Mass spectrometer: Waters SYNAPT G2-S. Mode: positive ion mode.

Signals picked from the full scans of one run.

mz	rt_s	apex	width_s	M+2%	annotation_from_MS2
341.048	79	2.3e3	28	-
153.067	82	4.4e4	12	-
276.145	82	3.6e4	12	-
125.024	82	1.8e4	13	-
343.064	82	1.7e4	12	-
136.040	82	8.6e3	20	-
180.982	82	6.0e3	20	-
137.046	82	3.0e3	16	-
365.046	82	2.7e3	16	-
120.082	87	3.4e4	15	-
166.086	87	1.6e4	41	-
218.139	87	1.5e4	15	-
251.137	87	5.7e3	15	-
103.055	87	4.3e3	15	-
139.004	87	3.0e3	16	-
145.051	87	2.9e3	23	-
159.066	87	2.3e3	12	-
231.160	87	2.0e3	12	-
203.082	91	1.2e4	16	-
407.116	91	9.4e3	16	-
260.150	91	7.7e3	16	-
239.101	91	6.8e3	12	-
166.050	91	5.4e3	20	-
168.064	91	4.4e3	12	-
130.066	91	3.8e3	16	-
157.077	91	3.6e3	20	-
184.061	91	3.0e3	12	-
158.061	91	2.7e3	20	-
190.934	91	2.0e3	25	-
136.063	94	2.0e4	15	-
257.114	94	8.7e3	12	-
195.913	94	2.5e3	25	-
262.166	99	5.6e4	16	-
155.056	99	2.3e3	23	-
139.051	99	2.2e3	12	-
173.080	102	5.5e4	25	15
167.057	102	3.4e4	17	-	C6H7N4O2+
367.150	102	1.1e4	12	-	C17H23N2O7+
249.085	102	9.8e3	17	-
227.103	102	7.2e3	17	-
152.033	102	7.0e3	21	-
288.145	102	5.0e3	17	-
223.106	102	4.8e3	25	-
242.046	102	2.8e3	25	-
120.082	107	1.4e5	17	-
302.160	107	4.1e4	13	-
231.085	107	2.1e4	20	-
103.055	107	1.6e4	20	-
118.087	107	1.6e4	17	-
182.079	107	1.3e4	13	-
195.112	107	1.3e4	21	-
185.080	107	1.1e4	24	-
245.100	107	6.2e3	24	-
174.055	107	3.5e3	45	-
150.056	107	3.2e3	24	-
169.098	107	3.0e3	20	-
353.085	107	2.3e3	21	-
211.108	107	2.2e3	25	-
209.093	107	2.2e3	21	-
127.040	107	2.2e3	29	-
132.066	107	2.1e3	17	-
199.108	107	1.9e3	17	-
180.089	111	1.1e5	13	-
100.076	111	4.0e4	17	-
377.143	111	2.4e4	34	-
346.223	111	2.2e4	20	-
401.142	111	1.3e4	17	-
221.093	111	1.1e4	17	-
223.096	111	1.0e4	25	-
154.051	111	8.8e3	21	-
240.124	111	6.6e3	12	-
217.105	111	5.5e3	17	-
273.060	111	5.5e3	24	-
229.119	111	3.7e3	25	-
194.118	111	3.7e3	17	-
165.055	111	2.7e3	29	-
367.064	111	2.6e3	17	-
325.054	111	2.6e3	24	-
158.061	111	2.4e3	17	-
107.050	111	2.1e3	66	-
121.029	115	9.2e4	17	-
304.176	115	8.5e4	20	-
302.197	115	5.7e4	17	-
218.043	115	3.3e4	20	-
206.045	115	2.0e4	17	-
136.062	115	1.7e4	20	-
201.124	115	1.2e4	16	-
134.061	115	8.3e3	20	-
139.040	115	7.1e3	25	-
326.133	115	7.0e3	12	-
277.117	115	6.5e3	25	-
286.141	115	5.4e3	16	-
213.124	115	5.1e3	16	-
196.061	115	4.9e3	16	-
255.135	115	4.7e3	20	-
326.161	115	4.4e3	12	-
238.108	115	4.1e3	20	-
129.056	115	4.0e3	20	-
284.113	115	3.9e3	16	-
311.074	115	3.6e3	17	-
116.072	115	3.5e3	41	-
267.134	115	3.3e3	16	-
299.111	115	2.4e3	20	-
156.077	115	2.0e3	25	-
188.071	119	1.1e6	20	-
146.061	119	4.8e5	17	-
181.073	119	3.2e5	17	-
118.066	119	1.4e5	17	-
290.160	119	1.0e5	17	-
316.176	119	8.1e4	12	-
205.098	119	6.2e4	29	-
132.103	119	3.7e4	17	-
281.114	119	3.3e4	17	-
132.081	119	2.5e4	17	-
399.127	119	2.3e4	17	-
344.207	119	1.7e4	17	-
160.076	119	1.1e4	24	-
130.066	119	1.0e4	17	-
137.061	119	5.4e3	20	-
303.097	119	4.4e3	25	-
160.097	119	4.2e3	17	-
255.085	119	4.0e3	20	-
145.065	119	2.5e3	20	-
199.095	119	2.3e3	32	-
340.149	119	2.3e3	20	-
190.051	123	1.3e5	24	-
295.129	123	6.5e4	16	-
162.056	123	6.0e4	16	-
166.087	123	4.5e4	16	-
211.058	123	4.1e4	12	-
172.040	123	2.6e4	20	-
120.082	123	1.9e4	16	-
235.109	123	1.3e4	12	-
136.077	123	8.2e3	16	-
386.151	123	7.8e3	29	-
253.117	123	7.5e3	17	-
325.127	123	5.9e3	24	-
439.158	123	5.0e3	25	-
276.085	123	4.3e3	20	-
240.085	123	3.9e3	29	-
208.098	123	3.7e3	25	-
345.115	123	3.2e3	16	-
163.041	123	2.8e3	29	-
197.080	123	2.7e3	17	-
169.134	123	2.4e3	24	-
152.071	123	2.4e3	37	-
281.150	123	2.3e3	24	-
212.091	123	2.2e3	29	-
286.073	123	2.1e3	24	-
252.086	123	1.8e3	25	-
288.181	127	1.7e4	12	-
360.202	127	1.7e4	20	-
241.106	127	7.8e3	20	-
327.142	127	6.1e3	17	-
428.197	127	4.2e3	22	-
357.116	127	4.1e3	13	-
209.116	127	4.0e3	24	-
403.158	127	3.5e3	29	-
425.143	127	3.1e3	36	-
119.087	127	2.5e3	37	-
381.116	131	2.2e4	17	-
197.129	131	1.8e4	17	-
192.067	131	1.7e4	20	-
283.116	131	1.1e4	33	-
342.192	131	7.9e3	20	-
592.166	131	6.0e3	24	-
254.101	131	4.3e3	29	-
257.100	131	3.5e3	29	-
205.086	131	3.5e3	34	-
379.099	131	3.4e3	17	-
195.064	131	3.4e3	37	-
441.173	131	3.2e3	29	-
423.126	131	3.1e3	20	-
119.050	131	3.1e3	49	-
469.205	131	2.7e3	17	-
341.122	131	2.1e3	37	-
179.070	131	2.1e3	37	-
313.163	131	1.9e3	33	-
385.147	136	4.9e4	17	-
243.135	136	4.3e4	17	-
383.132	136	4.1e4	17	-
401.142	136	2.3e4	17	-
300.181	136	2.1e4	22	-
340.176	136	2.0e4	17	-
263.103	136	1.2e4	20	-
395.095	136	1.2e4	24	-
226.109	136	8.2e3	32	-
207.101	136	8.0e3	17	-
281.099	136	6.4e3	25	-
311.147	136	4.3e3	25	-
273.076	136	4.2e3	20	-
427.158	136	3.5e3	45	-
479.119	136	3.5e3	12	-
167.108	136	3.4e3	20	-
219.064	136	3.0e3	33	-
164.071	136	2.7e3	37	-
421.112	136	2.7e3	17	-
149.061	136	2.6e3	32	-
309.132	136	2.1e3	49	-
169.086	136	2.1e3	29	-
161.097	136	1.9e3	29	-
287.101	139	2.0e6	20	-	C13H16N2O4 [M+Na]+
130.051	139	4.8e5	17	1
265.118	139	2.9e5	17	-	C13H17N2O4+
118.066	139	1.8e5	17	-
136.077	139	6.8e4	29	-
129.067	139	6.3e4	17	-
202.048	139	5.3e4	25	-
147.078	139	3.8e4	17	-
177.055	139	2.0e4	13	-
123.045	139	1.6e4	17	-
255.103	139	1.5e4	20	-
145.029	139	1.1e4	20	-
397.111	139	9.3e3	20	-
267.122	139	6.5e3	49	-
271.078	139	6.3e3	12	-
180.066	139	5.9e3	34	-
225.073	139	5.3e3	29	-
105.071	139	2.8e3	25	-
353.083	139	2.0e3	20	-
322.133	139	2.0e3	29	-
147.045	144	1.2e4	32	-
137.061	144	7.9e3	15	-
221.079	144	6.4e3	15	-
326.197	144	6.1e3	29	-
179.108	144	2.7e3	20	-
223.060	144	1.9e3	29	-
165.092	144	1.9e3	44	-
302.197	148	8.1e4	12	-
425.179	148	1.9e4	17	-
316.213	148	7.1e3	17	-
285.131	148	6.4e3	61	-
231.065	148	5.8e3	33	-
191.144	148	3.7e3	25	-
249.147	148	2.9e3	20	-
350.086	148	2.6e3	53	-
283.152	148	1.8e3	15	-
367.137	151	1.5e4	15	-
480.187	151	8.5e3	42	-
191.106	151	4.1e3	15	-
225.110	156	2.0e5	17	-
369.152	156	1.1e5	13	-
328.212	156	2.0e4	17	-
239.090	156	1.2e4	20	-
149.097	156	1.1e4	17	-
146.061	156	7.6e3	17	-
443.192	156	6.7e3	49	-
249.110	156	5.6e3	20	-
193.121	156	4.6e3	25	-
107.086	156	3.8e3	17	-
260.186	156	3.6e3	13	-
269.136	156	2.6e3	40	-
135.118	156	2.4e3	37	-
131.087	156	2.2e3	42	-
121.102	156	2.0e3	57	-
374.085	160	5.0e4	12	-
288.085	160	1.5e4	25	-
130.066	160	1.4e4	37	-
330.228	160	1.1e4	25	-
334.092	160	6.9e3	17	-
373.148	160	3.7e3	24	-
387.126	160	3.2e3	17	-
451.194	164	3.7e4	17	-	C21H32NaO9+
199.022	164	1.6e4	17	-
177.128	164	1.0e4	17	-
429.212	164	8.1e3	17	-
453.210	164	4.5e3	48	-
253.180	164	4.3e3	13	-
365.121	164	4.2e3	12	-
467.160	164	3.3e3	17	-
217.159	164	2.8e3	20	-
207.138	164	2.0e3	21	-
289.071	164	1.9e3	28	-
237.074	168	8.0e3	13	-
471.219	168	2.8e3	32	-
387.163	168	2.8e3	24	-
344.208	173	5.5e4	15	-
221.079	173	1.0e4	15	-
398.115	173	3.9e3	17	-
163.076	173	3.7e3	20	-
265.105	173	2.4e3	45	-
581.256	173	2.1e3	37	-
135.082	173	2.1e3	15	-
279.133	176	1.2e5	17	-
240.124	176	9.5e3	20	-
130.051	176	9.1e3	17	-
137.061	176	6.3e3	17	-
316.213	176	5.0e3	12	-
307.116	176	4.5e3	17	-
359.132	176	3.9e3	20	-
109.066	176	2.6e3	37	-
111.081	176	2.1e3	28	-
399.127	180	7.7e3	20	-
227.127	180	5.0e3	20	-
483.147	180	3.8e3	24	-
388.233	180	2.8e3	28	-
197.081	180	2.8e3	20	-
381.115	185	7.0e3	17	-
151.076	185	4.3e3	25	-
123.082	185	4.2e3	25	-
209.080	185	3.7e3	20	-
209.116	188	3.9e3	28	-
265.143	188	2.0e3	17	-
469.170	188	2.0e3	20	-
286.109	188	1.9e3	25	-
284.186	193	2.4e4	13	-
330.228	193	2.1e4	16	-
272.186	193	1.9e4	20	-
291.132	193	1.1e4	12	-
120.082	193	7.5e3	21	-
427.158	193	6.8e3	16	-
287.126	193	3.3e3	12	-
229.121	193	2.8e3	32	-
130.066	196	7.0e3	20	-
188.071	196	6.8e3	25	-
483.147	196	5.7e3	16	-
118.066	196	3.8e3	16	-
455.226	196	2.4e3	25	-
309.132	196	2.4e3	20	-
345.153	201	4.7e4	20	-
304.212	201	3.6e4	16	-
385.147	201	2.1e4	15	-
346.223	201	1.9e4	15	-
449.179	205	3.2e3	12	-
277.104	205	2.7e3	33	-
332.244	208	1.2e4	20	-
462.234	208	5.8e3	36	-
316.212	208	5.1e3	15	-
411.199	208	4.8e3	20	-
221.080	208	3.3e3	20	-
293.136	208	3.0e3	15	-
269.136	208	1.9e3	15	-
367.137	213	5.4e3	16	-
387.163	213	5.4e3	25	-
225.111	213	3.5e3	20	-
130.051	213	2.3e3	16	-
170.061	216	6.7e4	12	-
302.196	216	7.9e3	23	-
344.243	216	7.1e3	21	-
358.223	216	5.7e3	36	-
471.219	216	4.2e3	28	-
115.055	216	4.1e3	25	-
359.132	216	3.1e3	25	-
365.121	216	2.4e3	28	-
483.147	221	2.5e4	28	-
267.122	221	9.0e3	16	-
249.112	221	2.4e3	36	-
401.141	221	2.0e3	28	-
383.131	224	8.5e4	12	-
274.202	224	1.0e4	16	-
207.101	224	7.1e3	16	-
447.093	224	6.4e3	16	-
130.066	224	2.9e3	23	-
118.066	224	2.3e3	20	-
121.102	224	2.2e3	20	-
183.102	224	1.9e3	16	-
449.142	229	2.9e4	20	-
425.143	229	8.3e3	28	-
233.118	229	5.8e3	15	-
343.139	229	3.5e3	12	-
354.228	229	2.8e3	23	-
497.126	229	2.7e3	15	-
137.060	229	2.5e3	33	-
251.128	229	2.4e3	16	-
443.155	229	2.4e3	20	-
313.162	229	2.1e3	28	-
167.107	229	1.9e3	20	-
481.132	233	5.5e3	16	-
484.151	233	5.2e3	28	-
407.134	233	2.7e3	16	-
367.136	233	1.9e3	16	-
273.076	236	9.3e4	12	2
471.090	236	3.4e4	12	-
425.144	236	6.9e3	20	-
153.019	236	6.5e3	15	-
185.116	236	4.7e3	15	-
473.232	236	3.0e3	20	-
326.197	236	2.6e3	12	-
358.223	236	1.9e3	15	-
399.163	241	1.9e3	20	-
265.105	244	7.8e3	25	-
509.163	249	2.2e4	17	-
328.212	249	1.3e4	13	-
197.082	249	1.0e4	25	-
397.147	249	4.1e3	25	-
333.131	249	3.1e3	20	-
281.100	249	3.1e3	20	-
431.133	249	2.5e3	16	-
209.048	249	2.1e3	25	-
409.148	253	3.6e3	40	-
409.184	253	3.3e3	12	-
369.153	257	2.2e6	12	2	C16H26NaO8+
311.150	257	1.4e5	12	-
135.118	257	3.8e4	12	-
385.123	257	3.4e4	12	-
193.121	257	3.0e4	12	-
193.063	257	2.7e4	12	-
107.086	257	2.3e4	12	-
391.135	257	2.1e4	12	-
184.057	257	1.9e4	15	-
